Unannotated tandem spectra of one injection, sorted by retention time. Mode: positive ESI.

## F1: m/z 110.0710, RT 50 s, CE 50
Medium (15–50 %):
43.904; 72.929; 68.922
Strong (> 50 %):
110.071

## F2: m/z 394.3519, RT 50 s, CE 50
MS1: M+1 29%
Strong (> 50 %):
394.349; 89.060; 57.070; 275.718; 347.865; 178.054

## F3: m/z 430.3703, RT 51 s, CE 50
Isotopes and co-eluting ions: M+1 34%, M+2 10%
Medium (15–50 %):
88.075; 270.280; 57.070; 89.060; 351.858
Strong (> 50 %):
430.373; 311.295

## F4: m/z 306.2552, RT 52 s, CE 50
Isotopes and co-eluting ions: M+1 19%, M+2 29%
Medium (15–50 %):
106.042; 57.070; 152.103; 98.039; 189.893; 264.298
Strong (> 50 %):
306.256

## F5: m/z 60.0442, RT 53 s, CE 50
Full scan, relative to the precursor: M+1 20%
Weak (≤ 15 %):
42.034
Medium (15–50 %):
43.018
Strong (> 50 %):
60.044

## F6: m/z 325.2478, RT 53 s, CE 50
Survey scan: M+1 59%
Strong (> 50 %):
59.049; 91.054; 198.226; 159.882; 87.954

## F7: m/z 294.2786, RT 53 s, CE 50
Strong (> 50 %):
70.343; 66.280; 145.056

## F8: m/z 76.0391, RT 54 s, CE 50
Medium (15–50 %):
40.441
Strong (> 50 %):
76.039

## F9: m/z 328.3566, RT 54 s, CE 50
Strong (> 50 %):
328.361; 193.857; 57.070; 196.185; 153.829; 55.957

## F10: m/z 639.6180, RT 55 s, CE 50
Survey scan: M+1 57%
Weak (≤ 15 %):
639.619; 298.310; 71.085; 323.312; 70.065; 85.101
Medium (15–50 %):
114.072
Strong (> 50 %):
324.307

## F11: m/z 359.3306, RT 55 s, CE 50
Medium (15–50 %):
323.309; 57.070; 70.065; 88.076; 298.310; 316.324; 240.823; 303.287
Strong (> 50 %):
359.331; 113.076

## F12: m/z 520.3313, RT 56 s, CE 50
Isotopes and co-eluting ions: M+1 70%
Weak (≤ 15 %):
163.901; 72.037
Medium (15–50 %):
133.086
Strong (> 50 %):
89.059

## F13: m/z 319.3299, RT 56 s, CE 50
Weak (≤ 15 %):
249.927; 278.003; 304.250
Strong (> 50 %):
319.330

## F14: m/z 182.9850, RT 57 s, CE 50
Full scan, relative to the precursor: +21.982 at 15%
Medium (15–50 %):
152.816; 160.019; 85.041; 93.946; 147.860; 135.037; 60.984; 43.052
Strong (> 50 %):
113.963; 41.985

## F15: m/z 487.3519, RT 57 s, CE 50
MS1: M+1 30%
Strong (> 50 %):
116.856; 61.458; 99.460; 64.509; 70.674; 79.939; 139.998

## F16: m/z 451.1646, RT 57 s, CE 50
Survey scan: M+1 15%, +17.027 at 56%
Strong (> 50 %):
72.905; 175.016; 237.205; 153.847; 61.988; 94.926; 221.214

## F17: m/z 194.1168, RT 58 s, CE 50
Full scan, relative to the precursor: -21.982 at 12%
Medium (15–50 %):
194.117; 58.065; 107.049
Strong (> 50 %):
135.044

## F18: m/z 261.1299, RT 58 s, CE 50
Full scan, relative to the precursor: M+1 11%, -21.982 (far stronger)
Medium (15–50 %):
177.327; 95.010; 98.939
Strong (> 50 %):
261.133; 62.164

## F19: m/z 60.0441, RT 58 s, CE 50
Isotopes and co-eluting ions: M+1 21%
Weak (≤ 15 %):
42.034
Medium (15–50 %):
43.018
Strong (> 50 %):
60.044

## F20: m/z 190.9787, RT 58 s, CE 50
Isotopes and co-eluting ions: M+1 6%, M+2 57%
Medium (15–50 %):
54.389; 85.822
Strong (> 50 %):
105.963; 158.277; 48.511; 44.083; 89.580; 66.626; 55.074

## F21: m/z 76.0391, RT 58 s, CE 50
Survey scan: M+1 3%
Strong (> 50 %):
76.039

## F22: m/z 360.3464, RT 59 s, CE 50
Strong (> 50 %):
114.072; 298.310; 57.070; 324.302; 88.076; 91.054; 274.013; 271.916

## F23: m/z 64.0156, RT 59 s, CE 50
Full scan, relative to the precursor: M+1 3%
Strong (> 50 %):
53.786

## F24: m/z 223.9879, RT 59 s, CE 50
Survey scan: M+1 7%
Strong (> 50 %):
84.575; 66.756; 57.829; 84.232; 63.860; 77.564

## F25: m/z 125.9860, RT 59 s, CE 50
Strong (> 50 %):
42.485

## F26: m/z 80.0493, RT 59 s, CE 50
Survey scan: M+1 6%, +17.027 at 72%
Weak (≤ 15 %):
61.666
Strong (> 50 %):
80.049

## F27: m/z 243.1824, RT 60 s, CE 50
Medium (15–50 %):
123.117; 70.009; 81.070
Strong (> 50 %):
102.091

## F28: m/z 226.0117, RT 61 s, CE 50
Strong (> 50 %):
139.801; 164.052; 61.348; 142.323; 145.075; 54.153

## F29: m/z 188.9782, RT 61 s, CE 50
Strong (> 50 %):
49.605; 101.076; 89.517

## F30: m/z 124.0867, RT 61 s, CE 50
Medium (15–50 %):
83.060
Strong (> 50 %):
124.087

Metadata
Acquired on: Thermo Orbitrap Exploris 240
Sample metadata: run type: blank
Study: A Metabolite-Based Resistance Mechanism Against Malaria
